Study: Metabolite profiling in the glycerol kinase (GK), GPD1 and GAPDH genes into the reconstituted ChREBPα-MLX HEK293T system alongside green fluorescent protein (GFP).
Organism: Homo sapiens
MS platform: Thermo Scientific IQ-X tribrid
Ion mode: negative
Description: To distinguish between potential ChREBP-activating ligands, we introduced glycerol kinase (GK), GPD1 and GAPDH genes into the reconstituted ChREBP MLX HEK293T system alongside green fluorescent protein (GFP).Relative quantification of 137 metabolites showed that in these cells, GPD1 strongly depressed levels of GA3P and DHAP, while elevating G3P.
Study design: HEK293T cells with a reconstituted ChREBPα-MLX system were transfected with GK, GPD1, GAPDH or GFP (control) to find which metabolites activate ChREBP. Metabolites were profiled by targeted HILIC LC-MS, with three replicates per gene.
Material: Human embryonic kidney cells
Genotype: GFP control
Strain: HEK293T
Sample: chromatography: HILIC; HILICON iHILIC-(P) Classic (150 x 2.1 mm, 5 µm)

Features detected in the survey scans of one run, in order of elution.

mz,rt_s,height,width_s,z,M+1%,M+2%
173.108,780,1.4e4,16,-,-,-
102.019,784,7.9e4,30,-,-,-
95.980,788,6.3e4,17,-,-,-
98.967,792,1.1e5,14,-,-,-
100.985,795,4.9e4,70,-,-,-
94.983,795,2.6e4,108,-,-,-
187.120,796,4.9e4,14,1,10,-
95.980,798,6.8e4,57,-,-,-
134.047,801,1.5e5,78,-,-,-
171.077,801,1.5e4,295,-,-,-
116.900,801,1.3e4,27,-,-,-
134.894,804,2.5e4,96,-,-,-
250.947,804,1.3e4,114,-,-,-
198.954,804,1.2e4,227,-,-,-
194.906,806,1.2e5,88,-,-,-
101.024,806,9.9e4,84,-,-,-
75.009,806,3.7e4,254,-,-,-
176.843,806,3.7e4,127,-,-,-
398.824,808,2.9e4,11,-,-,-
272.883,808,1.6e4,82,-,-,-
209.893,808,1.4e4,11,-,-,-
210.931,808,1.3e4,87,-,-,-
97.041,809,1.7e4,257,-,-,-
99.009,811,1.2e4,18,-,-,-
126.031,814,5.5e4,125,-,-,-
306.171,814,1.3e4,143,-,-,-
98.967,817,1.0e5,84,-,-,-
129.019,817,1.3e4,42,-,-,-
123.045,819,2.1e4,281,-,-,-
100.985,824,5.2e4,26,-,-,-
102.019,825,7.8e4,10,-,-,-
88.040,829,2.1e5,6,-,-,-
140.996,829,2.7e4,256,-,-,-
134.047,830,1.5e5,24,-,-,-
119.976,837,5.1e4,5,-,-,-
124.007,837,1.7e4,8,-,-,-
85.999,837,1.4e4,34,-,-,-
116.900,837,1.2e4,40,-,-,-
89.027,842,7.3e4,62,-,-,-
71.014,842,1.9e4,189,-,-,-
